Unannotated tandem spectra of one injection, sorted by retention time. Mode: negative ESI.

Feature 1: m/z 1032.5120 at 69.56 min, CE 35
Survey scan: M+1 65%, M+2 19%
(308.1078,100) (309.1569,26) (587.3027,12) (605.2556,5) (703.7360,22) (798.3071,11) (868.0114,5) (951.6719,4) (969.8065,2) (971.5127,18) (987.5507,5) (994.1289,5) (1015.3616,23)

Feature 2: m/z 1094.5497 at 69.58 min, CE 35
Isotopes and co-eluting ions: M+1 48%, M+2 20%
(310.2336,3) (326.2935,3) (327.2337,15) (352.7928,2) (369.0854,4) (383.2473,2) (397.1149,3) (415.0537,3) (642.4551,2) (707.3102,27) (725.4142,4) (750.9669,6) (751.5923,3) (820.2769,3) (838.1547,5) (853.3823,3) (855.4447,3) (856.4514,5) (914.4537,2) (946.3314,7) (953.4220,5) (962.7545,3) (963.4136,17) (967.4421,3) (971.3047,3) (988.4182,3) (989.3989,75) (1006.5273,10) (1007.4110,100) (1015.5361,2) (1032.8647,5) (1033.6155,7) (1050.3754,26) (1075.3312,3) (1076.4259,94) (1077.4934,4)

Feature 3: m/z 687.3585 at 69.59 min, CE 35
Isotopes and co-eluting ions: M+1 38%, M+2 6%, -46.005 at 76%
(271.1747,9) (280.2717,6) (347.1261,5) (358.0869,8) (379.3914,13) (398.4366,11) (407.3704,15) (431.0383,10) (464.9371,7) (488.5377,8) (491.8712,14) (533.0386,6) (545.1276,26) (571.4752,11) (587.1472,26) (599.2636,23) (601.5123,4) (611.0627,39) (623.0450,17) (624.2125,10) (638.4554,36) (641.1191,100) (643.3207,23) (651.2130,10) (655.1428,26) (662.9686,8) (663.9018,28) (665.3779,54) (667.1566,64) (669.4465,42) (670.4859,16)

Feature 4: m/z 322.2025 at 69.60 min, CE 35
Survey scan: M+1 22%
(128.0282,3) (130.0814,100) (172.1851,4) (250.1728,1) (276.0794,2) (278.0665,4) (295.1267,1) (304.1236,4)

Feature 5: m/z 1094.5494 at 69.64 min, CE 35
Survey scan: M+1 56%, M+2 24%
(327.2250,10) (353.1764,2) (397.3137,2) (414.9484,3) (440.3154,2) (527.8005,2) (638.4232,1) (689.4819,3) (707.2644,16) (708.5900,3) (725.3645,6) (750.1731,2) (751.5159,2) (812.3492,2) (838.3667,4) (853.6139,4) (856.5526,3) (880.4965,3) (932.4755,2) (946.5782,6) (963.5848,16) (967.4989,6) (973.5376,1) (987.5858,2) (989.3342,100) (991.4271,1) (1004.6287,2) (1006.8821,29) (1007.5459,97) (1014.3257,2) (1015.5270,2) (1033.3281,5) (1049.2295,3) (1050.4332,21) (1075.7727,37) (1076.6051,61)

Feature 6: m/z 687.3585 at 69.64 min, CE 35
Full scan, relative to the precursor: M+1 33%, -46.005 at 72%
(219.1563,11) (270.3293,9) (279.3015,21) (280.3514,39) (281.2406,12) (316.9458,21) (322.8411,25) (330.2159,8) (375.1716,9) (397.3451,7) (404.1163,22) (427.2772,7) (448.9802,18) (449.9215,14) (495.4464,13) (503.2786,23) (519.4037,9) (520.4328,9) (529.0151,8) (546.5537,9) (562.3928,7) (587.3771,9) (593.0674,25) (611.6347,9) (623.2276,21) (625.1846,32) (641.1889,35) (643.0647,37) (649.4415,28) (655.1285,15) (659.7993,8) (666.2863,10) (666.9599,13) (669.3015,100) (671.4302,7) (678.6083,26)

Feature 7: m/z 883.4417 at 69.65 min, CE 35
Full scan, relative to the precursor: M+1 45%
(310.1219,1) (328.2862,3) (353.2097,2) (546.3297,3) (564.3373,9) (633.2930,2) (650.6688,2) (651.2900,9) (721.5285,1) (778.3773,3) (796.3731,100) (797.3906,2) (839.2033,1) (865.3327,7)

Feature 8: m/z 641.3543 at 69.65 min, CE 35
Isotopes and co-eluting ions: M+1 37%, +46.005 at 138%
(211.2396,4) (279.2597,2) (308.1423,1) (387.4061,5) (405.2568,3) (429.3641,2) (447.3451,2) (523.1721,1) (545.2879,2) (565.3948,1) (594.4428,2) (595.4174,2) (597.2372,4) (609.3189,3) (611.1984,1) (623.3981,100)

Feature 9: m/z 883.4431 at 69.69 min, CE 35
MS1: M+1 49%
(310.3266,1) (353.2411,3) (415.1871,2) (528.2659,2) (546.3455,3) (564.2974,11) (633.1516,2) (651.3730,8) (721.2856,1) (778.4339,2) (796.3754,100) (797.5572,3) (822.2805,1) (837.7912,1) (865.3582,5)

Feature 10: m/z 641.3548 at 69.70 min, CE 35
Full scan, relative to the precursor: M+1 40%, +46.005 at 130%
(211.0982,4) (253.1105,2) (429.3575,2) (447.3473,1) (545.0919,6) (595.1207,3) (597.4255,2) (605.3111,1) (609.2238,3) (623.4195,100)

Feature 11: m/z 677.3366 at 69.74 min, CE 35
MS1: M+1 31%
(211.1970,18) (251.2841,6) (255.1791,19) (283.1019,9) (391.6743,13) (439.1531,6) (441.3557,14) (455.3951,7) (463.2994,23) (473.0632,30) (519.6235,10) (547.2449,8) (573.6367,7) (576.1007,22) (587.3150,6) (593.3221,8) (594.2163,6) (605.6132,22) (609.8054,5) (613.0648,5) (614.5002,21) (616.8868,4) (617.5018,15) (623.4161,100) (629.2956,7) (630.7281,20) (631.6072,36) (633.1370,16) (641.2045,14) (658.5504,14) (659.2191,4)

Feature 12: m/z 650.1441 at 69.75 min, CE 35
(197.0815,2) (211.1000,5) (291.0433,3) (312.8332,2) (314.7643,2) (381.0812,2) (394.2651,3) (397.1213,3) (423.0761,7) (499.4202,6) (519.4910,9) (522.2034,6) (527.5190,5) (531.2640,3) (533.4273,2) (564.3121,3) (569.3181,5) (574.0396,4) (576.5233,3) (577.5727,4) (589.2927,5) (590.4238,3) (595.3544,43) (596.4330,19) (602.4626,2) (604.0899,14) (605.7704,23) (606.3854,100) (607.2317,3) (611.1081,5) (613.2246,27) (614.4025,7) (620.7974,2) (631.7032,6) (633.1522,8)

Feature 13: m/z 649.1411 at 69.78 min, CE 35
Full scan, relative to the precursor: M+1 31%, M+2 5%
(251.2211,3) (269.2805,7) (300.1427,2) (405.3782,6) (414.9998,3) (429.2479,5) (450.3942,4) (483.0053,7) (489.6514,4) (499.7302,7) (504.2890,4) (514.7536,3) (516.6978,2) (518.0674,3) (518.6826,2) (520.4427,5) (549.3594,2) (561.9631,2) (564.4709,6) (565.7144,4) (570.4453,2) (574.6340,3) (575.4335,2) (595.3679,7) (596.3340,12) (603.1770,2) (604.3943,51) (605.1027,3) (606.2791,100) (608.3387,2) (612.1550,7) (613.1307,25) (614.2435,19) (618.5200,2) (631.6132,16) (633.4800,7)

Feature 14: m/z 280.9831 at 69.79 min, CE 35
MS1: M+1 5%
(97.0850,8) (112.9900,4) (119.8357,8) (149.0940,5) (161.0373,3) (167.1904,13) (180.9751,9) (188.9029,7) (194.1072,11) (208.2255,12) (209.0866,4) (213.2633,4) (217.2747,5) (234.9795,26) (237.1678,62) (238.1479,10) (238.8288,14) (251.8566,16) (253.1252,24) (261.2162,5) (263.2057,81) (265.1887,100) (265.8853,11) (268.9740,4)

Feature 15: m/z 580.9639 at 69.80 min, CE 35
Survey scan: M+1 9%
(169.1018,17) (218.9517,10) (269.1118,26) (280.9630,80) (285.0679,9) (318.9583,7) (330.9938,36) (339.2816,6) (381.1194,100) (388.0208,6) (420.2135,12) (429.2783,6) (437.2151,7) (445.1219,8) (447.2034,8) (449.0930,13) (452.4352,6) (460.3957,19) (472.7411,13) (485.3836,9) (491.3884,16) (500.3946,7) (509.2520,25) (519.2075,12) (520.2501,16) (520.8945,12) (522.5299,10) (523.3726,8) (525.6381,9) (535.0784,31) (537.0374,41) (545.3126,28) (551.2209,14) (561.9077,18) (562.7087,6) (563.3483,42)

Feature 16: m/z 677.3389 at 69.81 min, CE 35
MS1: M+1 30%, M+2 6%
(231.1734,5) (255.1788,6) (276.9820,9) (297.1401,5) (299.0846,6) (421.2349,20) (424.0364,6) (438.8092,7) (447.0570,7) (459.0953,6) (461.1446,6) (472.4447,9) (473.1641,12) (507.1499,14) (528.9465,4) (531.1467,5) (573.3822,7) (581.9520,6) (589.4620,13) (592.9020,42) (593.7156,17) (597.8040,7) (604.9597,15) (613.2079,34) (617.3657,8) (623.5059,100) (631.2344,17) (633.4221,16) (639.2762,13) (641.1769,36) (645.2143,23) (647.4647,10) (657.0910,12) (659.0939,11) (660.1312,15)

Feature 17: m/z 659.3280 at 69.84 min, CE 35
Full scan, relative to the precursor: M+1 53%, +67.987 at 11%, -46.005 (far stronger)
(243.0459,4) (279.3200,4) (304.0793,4) (317.2921,5) (349.1085,5) (381.7000,12) (399.3126,9) (405.1266,8) (407.2289,7) (415.1550,13) (451.0862,7) (467.1957,8) (469.2706,11) (487.3553,4) (525.2017,4) (543.8140,18) (553.1693,7) (553.9200,16) (574.8640,4) (579.1419,7) (582.4214,8) (583.2279,20) (590.8706,4) (595.1239,18) (599.3952,4) (609.4412,10) (613.0130,35) (614.9807,14) (616.9282,8) (623.7646,5) (627.3137,100) (636.7895,5) (641.1967,34) (642.3300,7)

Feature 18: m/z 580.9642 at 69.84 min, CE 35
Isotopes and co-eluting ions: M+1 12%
(169.0085,6) (219.1219,7) (221.9628,12) (268.9765,12) (281.0619,100) (293.3630,8) (304.9714,12) (310.1923,8) (313.0545,12) (319.1329,23) (331.1121,41) (363.1921,9) (381.1364,81) (397.2849,7) (405.3901,10) (414.4370,14) (431.1677,10) (442.4614,14) (446.3989,6) (484.3589,7) (489.2549,9) (492.7742,16) (500.0434,9) (507.5323,18) (520.1871,17) (521.6151,6) (534.7372,7) (535.4610,12) (536.2163,27) (537.3284,44) (544.4526,6) (561.5986,21) (562.4563,36) (563.2545,12) (566.3685,8) (567.1536,6)

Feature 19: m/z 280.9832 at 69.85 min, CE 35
(88.8910,2) (153.1712,5) (160.9565,7) (168.0448,3) (175.0736,12) (193.0209,2) (195.0646,6) (195.8906,2) (197.1017,7) (207.2554,3) (223.0640,6) (224.1978,8) (234.9162,18) (237.1142,70) (238.1550,2) (239.2005,5) (249.9763,3) (253.0608,5) (261.0798,3) (263.1366,90) (264.0961,9) (265.1511,100)

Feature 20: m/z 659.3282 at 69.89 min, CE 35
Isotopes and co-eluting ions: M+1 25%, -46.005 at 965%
(279.1550,26) (299.1046,14) (301.3078,35) (303.1465,15) (343.0691,14) (383.3407,10) (444.0027,16) (451.3429,24) (477.3547,8) (512.9186,8) (564.9907,10) (568.5457,38) (570.7063,24) (574.9448,14) (585.2421,7) (587.7238,9) (595.3715,100) (596.8222,15) (599.5812,23) (609.4656,11) (613.3250,50) (615.1430,18) (621.9954,14) (627.3825,99) (630.0525,41) (640.4196,51) (641.4361,47)

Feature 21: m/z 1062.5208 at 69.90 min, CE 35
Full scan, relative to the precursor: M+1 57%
(308.1072,100) (358.1377,30) (664.7235,20) (727.3549,10) (731.8365,14) (753.3143,7) (789.6745,20) (810.0167,8) (877.5913,11) (882.5012,15) (889.7327,7) (927.5557,6) (933.6107,9) (976.2279,7) (982.1960,14) (982.8264,4) (1000.4965,58) (1014.9877,11) (1015.9172,74) (1016.8228,33) (1018.3445,19) (1020.7495,9) (1026.4825,7) (1044.1497,90)

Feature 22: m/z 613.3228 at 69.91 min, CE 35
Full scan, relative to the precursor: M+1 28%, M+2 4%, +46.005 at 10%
(211.2053,3) (212.2658,1) (234.9800,2) (235.7621,1) (285.1918,2) (307.3256,2) (325.2407,2) (329.9402,1) (348.8273,2) (362.7408,1) (364.7170,1) (413.0151,3) (427.2800,3) (431.1543,3) (449.3378,2) (451.1852,2) (469.2273,14) (471.0031,16) (499.1701,2) (509.1633,4) (513.1301,2) (523.4118,1) (534.8990,1) (541.4454,2) (552.9611,3) (563.4386,1) (569.2678,2) (571.3294,3) (579.1275,2) (580.2198,2) (587.1943,3) (595.1226,5) (596.0391,2) (597.2866,100) (597.9818,2)

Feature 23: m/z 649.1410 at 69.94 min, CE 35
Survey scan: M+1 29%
(241.1711,1) (312.9641,2) (318.7642,1) (369.1506,1) (397.3825,3) (417.1716,2) (487.4224,2) (491.1406,1) (522.5316,1) (531.3413,2) (564.5213,3) (565.2304,4) (577.5274,1) (585.3607,2) (589.1434,2) (593.9613,1) (595.3875,21) (603.4051,4) (605.1694,100) (607.1929,3) (613.2418,13) (616.3741,2) (630.2781,1) (631.3483,2)

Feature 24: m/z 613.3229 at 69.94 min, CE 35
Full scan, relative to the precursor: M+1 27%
(211.2117,1) (211.9846,1) (307.2327,5) (317.3956,1) (319.1255,2) (345.3427,1) (360.2967,2) (375.2060,2) (378.1238,1) (402.9658,1) (407.2791,1) (423.3157,1) (425.1913,2) (427.1885,5) (431.0485,3) (435.3630,2) (449.2236,3) (469.0428,9) (471.1957,7) (483.7389,1) (485.3328,1) (496.8393,1) (509.1971,5) (511.4465,1) (513.0854,6) (515.5298,2) (529.2978,1) (553.4402,4) (557.2672,1) (568.5871,2) (569.3240,3) (570.7729,5) (579.0919,4) (583.2952,2) (595.1422,3) (597.3087,100)

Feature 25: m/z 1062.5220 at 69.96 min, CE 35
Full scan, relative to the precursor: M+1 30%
(307.0542,13) (308.1027,47) (376.0854,5) (571.1780,6) (575.7340,10) (674.1467,6) (687.7026,11) (727.5355,8) (731.5956,4) (839.2086,17) (892.3197,11) (897.6047,33) (928.6968,6) (931.6730,18) (933.5305,20) (982.5962,3) (994.3062,9) (1000.3688,19) (1002.6001,6) (1015.8274,100) (1016.5844,29) (1026.4857,18) (1030.1295,23) (1044.2494,24)

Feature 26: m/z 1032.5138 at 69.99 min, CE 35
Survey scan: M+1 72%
(306.3427,3) (308.1371,100) (374.0576,4) (415.3510,5) (431.0162,3) (508.1190,10) (563.2792,53) (616.1540,8) (701.9421,12) (858.5017,6) (903.2452,6) (972.4814,7) (988.2184,8) (1014.2581,30) (1014.9943,2)

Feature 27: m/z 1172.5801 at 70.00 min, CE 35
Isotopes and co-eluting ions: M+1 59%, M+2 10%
(835.2228,16) (926.1654,24) (1049.8572,38) (1082.4604,17) (1110.5890,56) (1154.4885,100)

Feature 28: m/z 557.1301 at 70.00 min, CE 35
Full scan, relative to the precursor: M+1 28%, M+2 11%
(264.0858,1) (316.1738,2) (325.1652,1) (379.3177,1) (417.4023,1) (426.7016,1) (455.3951,1) (471.2502,2) (504.2358,1) (510.7433,1) (511.3555,2) (513.0922,100) (523.5771,1) (539.1592,7)

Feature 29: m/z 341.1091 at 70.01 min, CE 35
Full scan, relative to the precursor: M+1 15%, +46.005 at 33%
(101.0002,7) (113.0026,20) (118.9079,15) (143.1138,12) (161.0966,13) (164.0313,5) (170.0203,4) (178.9589,100) (183.0210,7) (196.9825,8) (209.1248,4) (212.0706,3) (213.1139,3) (213.9557,2) (221.0094,3) (225.1671,2) (226.2211,6) (235.2241,9) (237.1413,5) (239.0114,3) (242.8556,9) (253.1500,9) (253.8646,2) (254.9507,6) (266.3244,2) (267.1822,6) (279.2539,5) (295.2824,20) (297.2040,28) (298.3550,7) (305.3052,4) (321.3806,2) (322.6577,9) (323.3218,90) (325.3538,27) (326.1235,3)

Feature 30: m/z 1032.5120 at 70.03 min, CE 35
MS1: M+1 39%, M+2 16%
(306.2184,6) (308.1352,100) (401.1722,2) (444.7590,1) (513.3713,2) (563.4940,18) (564.2369,4) (581.0728,3) (699.3903,1) (701.0762,11) (745.5894,2) (822.6548,6) (914.5194,3) (928.2683,8) (931.2671,2) (943.7815,2) (970.6012,7) (1011.8177,2) (1013.9828,24)

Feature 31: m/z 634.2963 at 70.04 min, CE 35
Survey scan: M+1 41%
(179.0924,2) (192.1914,2) (210.0631,8) (254.1536,16) (272.1351,100) (273.0254,2) (289.8966,1) (299.2009,2) (308.2914,3) (361.3468,18) (455.8794,2) (505.1537,4) (533.4198,1) (538.4191,1) (546.2313,1) (564.8525,2) (588.4506,1) (590.2538,2) (593.4176,1) (598.2805,3) (605.8427,1)

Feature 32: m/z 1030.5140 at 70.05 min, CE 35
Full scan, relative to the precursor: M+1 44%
(306.0314,100) (368.9903,15) (563.3244,64) (610.1721,6) (642.8009,7) (730.9940,35) (781.0221,9) (967.7717,21) (968.4639,9) (983.3092,11) (984.1760,9) (986.4662,23) (1009.4598,7) (1012.4708,50) (1013.3929,22) (1018.9263,11)

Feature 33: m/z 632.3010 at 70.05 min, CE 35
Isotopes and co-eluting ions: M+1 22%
(179.1769,4) (192.0669,4) (201.1194,2) (210.2379,3) (254.0700,15) (272.0756,100) (280.2199,4) (290.1284,6) (306.3539,2) (324.9909,2) (335.9598,1) (358.2593,2) (359.3505,14) (365.9734,1) (387.0923,2) (390.0557,1) (411.3229,2) (416.2614,2) (462.1903,1) (491.7617,2) (503.5016,1) (539.8909,1) (544.1741,2) (554.2476,2) (558.2286,3) (570.4586,2) (584.2741,5) (585.7192,1) (586.3685,2) (588.3560,2) (589.2415,3) (592.4489,1) (596.0264,3) (614.5611,3) (622.6827,4) (623.9365,5)

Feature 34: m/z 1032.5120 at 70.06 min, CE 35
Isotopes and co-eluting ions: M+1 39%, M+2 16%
(301.9793,5) (307.0461,3) (308.1173,100) (309.2282,33) (334.4030,10) (546.2945,11) (563.4558,3) (564.3026,14) (650.8886,5) (660.3615,9) (687.5361,9) (703.4174,52) (756.1772,11) (763.3024,5) (882.5359,10) (900.9802,3) (908.9113,9) (971.6804,30) (986.3462,18) (988.9962,14) (1001.3706,4) (1015.2720,71)

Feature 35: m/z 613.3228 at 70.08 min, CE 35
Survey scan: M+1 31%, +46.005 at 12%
(183.0571,1) (211.1509,4) (359.3834,4) (377.2891,2) (419.2386,2) (429.2840,2) (447.2531,3) (569.3337,2) (595.3664,100)

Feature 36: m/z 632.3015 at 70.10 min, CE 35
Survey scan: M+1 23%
(179.2017,6) (210.0736,7) (254.1991,30) (272.1841,100) (278.1732,2) (290.1290,1) (359.2700,15) (412.4512,2) (416.4422,1) (433.1498,2) (450.1957,4) (504.1324,2) (522.4401,2) (554.4419,2) (564.1416,5) (570.5897,3) (586.2899,1) (613.0403,1)

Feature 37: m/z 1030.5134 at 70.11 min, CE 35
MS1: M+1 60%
(288.2310,8) (306.1286,100) (544.9905,5) (563.2128,38) (671.0911,3) (680.9304,8) (700.7073,2) (953.5500,10) (968.4714,25) (970.0587,9) (986.2758,4) (1002.5737,4) (1012.4542,36)

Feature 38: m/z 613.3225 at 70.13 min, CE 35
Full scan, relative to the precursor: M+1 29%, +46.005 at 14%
(183.0724,1) (211.0804,3) (359.3182,4) (377.2994,2) (429.2808,2) (447.1787,3) (569.2913,3) (595.3057,100) (595.9684,1)

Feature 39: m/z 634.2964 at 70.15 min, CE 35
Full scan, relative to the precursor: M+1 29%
(179.1780,4) (180.0511,3) (210.1969,7) (211.0797,10) (254.1261,32) (255.3119,14) (272.2460,97) (273.2022,49) (284.1536,25) (285.1758,3) (292.9039,3) (299.1313,100) (308.3328,5) (341.1358,5) (361.3973,9) (362.2161,27) (389.2587,7) (399.0891,7) (459.3609,3) (469.3992,3) (472.9321,4) (487.0588,5) (502.7747,4) (505.1872,3) (532.2530,3) (533.5374,5) (539.3953,3) (550.1394,3) (563.6804,7) (573.1699,5) (575.1678,40) (589.3550,7) (591.4046,7) (593.2705,23) (616.9554,15) (617.8148,4)

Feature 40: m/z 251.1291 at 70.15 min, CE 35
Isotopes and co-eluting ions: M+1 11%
(84.9831,2) (111.9764,100) (112.9713,70) (137.1443,5) (142.9960,2) (159.1225,3) (163.1354,2) (189.0970,15) (190.0009,2) (193.1840,31) (195.2485,2) (205.2171,1) (207.0604,12) (209.0319,2) (215.2315,2) (220.9989,2) (222.1696,1) (231.2351,1) (233.1866,45)

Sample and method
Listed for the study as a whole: Petroselinum crispum, blank sample
Mass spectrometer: LTQ-FT (Thermo Fisher Scientific)
Run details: tissue: shoot; cultivar: Paramount; treatment: greenhouse grown, 34S labeled
Data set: LC-MS analysis of parsley
Repository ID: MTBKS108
